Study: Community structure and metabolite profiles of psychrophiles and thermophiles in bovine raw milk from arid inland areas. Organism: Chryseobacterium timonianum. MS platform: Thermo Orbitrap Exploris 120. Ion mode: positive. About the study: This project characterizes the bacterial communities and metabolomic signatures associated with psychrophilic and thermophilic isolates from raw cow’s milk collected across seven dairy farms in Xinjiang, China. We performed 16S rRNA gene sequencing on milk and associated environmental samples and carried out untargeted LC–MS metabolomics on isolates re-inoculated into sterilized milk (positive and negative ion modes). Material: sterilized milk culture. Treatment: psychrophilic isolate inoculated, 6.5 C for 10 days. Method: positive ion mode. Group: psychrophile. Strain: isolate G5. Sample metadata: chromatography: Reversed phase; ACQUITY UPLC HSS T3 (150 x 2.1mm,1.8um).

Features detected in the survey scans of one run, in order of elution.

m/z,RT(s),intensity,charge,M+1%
125.9643,9,1.5e5,-,-
241.4529,9,4.3e4,-,-
102.5087,9,1.6e5,-,-
308.8880,9,1.5e5,-,-
299.8900,9,9.4e4,-,-
125.9724,9,4.3e4,-,-
159.9582,9,4.0e4,-,-
158.9524,9,8.1e4,-,-
302.8970,9,6.3e4,-,-
160.9839,9,5.5e4,-,-
178.9765,9,3.9e4,-,-
127.9672,9,3.8e4,-,-
144.9887,9,3.6e4,-,-
125.9643,10,1.5e5,-,-
303.8946,10,5.3e4,-,-
190.9787,10,4.6e4,-,-
287.9077,10,4.2e4,-,-
104.0708,10,4.0e4,-,-
133.9749,10,2.1e5,-,-
147.9707,10,1.4e5,-,-
270.8870,10,1.0e5,-,-
426.7987,10,4.8e4,-,-
101.0119,10,2.2e5,-,-
112.5200,10,2.0e5,-,-
118.9675,10,5.2e4,-,-
389.8152,10,4.5e4,-,-
260.9246,10,3.5e4,-,-
101.0103,11,1.5e5,-,-
131.5336,11,9.2e4,-,-
108.5176,11,7.0e4,-,-
140.9919,11,4.9e4,-,-
295.9192,11,4.8e4,-,-
378.8229,11,3.6e4,-,-
119.9573,11,1.1e5,-,-
148.9586,11,7.6e4,-,-
256.9164,11,6.2e4,-,-
265.8866,11,5.9e4,-,-
187.9849,11,4.5e4,-,-
177.4777,11,4.1e4,-,-
425.7636,11,3.9e4,-,-
401.8390,11,3.8e4,-,-
284.9113,11,3.8e5,-,-
148.9711,11,8.2e4,-,-
260.8952,11,7.9e4,-,-
154.4749,11,7.8e4,-,-
254.3782,11,6.2e4,-,-
208.4201,11,5.5e4,-,-
270.9103,11,5.3e4,-,-
250.3970,11,5.2e4,-,-
288.9198,11,4.6e4,-,-
165.9628,11,3.7e4,-,-
217.9988,11,3.1e5,-,-
266.8839,11,2.0e5,-,-
163.9653,11,1.9e5,-,-
278.4106,11,6.3e4,-,-
260.8862,11,5.2e4,-,-
232.9805,11,4.8e4,-,-
289.9054,11,4.2e4,-,-
249.9443,11,3.6e4,-,-
281.8761,12,7.1e4,-,-
201.9769,12,6.3e4,-,-
252.8865,12,5.0e4,-,-
124.9646,12,4.9e4,-,-
283.8766,12,4.8e4,-,-
138.9908,12,4.5e4,-,-
236.0094,12,4.0e4,-,-
159.9619,12,2.6e5,-,-
158.9696,12,1.3e5,-,-
243.8844,12,1.1e5,-,-
142.9591,12,5.8e4,-,-
119.9754,12,3.8e4,-,-
119.5280,12,1.9e5,-,-
299.9132,12,1.3e5,-,-
420.7887,12,5.4e4,-,-
267.3850,12,4.4e4,-,-
113.5185,12,4.2e4,-,-
126.9556,12,4.2e4,-,-
687.2023,12,3.7e4,-,-
109.5154,12,3.5e4,-,-
168.9990,12,3.4e4,-,-
292.3762,13,2.4e5,2,20
236.9392,13,1.6e5,-,-
280.8928,13,1.4e5,-,-
125.9643,13,1.3e5,-,-
170.4696,13,7.1e4,-,-
285.9109,13,6.9e4,-,-
278.8975,13,3.2e5,-,-
261.8952,13,1.9e5,-,-
194.9827,13,1.1e5,-,-
293.8555,13,5.3e4,-,-
332.8871,13,4.6e4,-,-
403.8093,13,3.7e4,-,-
119.0898,13,3.6e4,-,-
258.4045,13,3.5e4,-,-
286.9067,13,1.5e5,-,-
111.9846,13,1.3e5,-,-
135.9703,13,1.0e5,-,-
174.9572,13,6.7e4,-,-
131.9698,13,5.5e4,-,-
331.8856,13,4.3e4,-,-
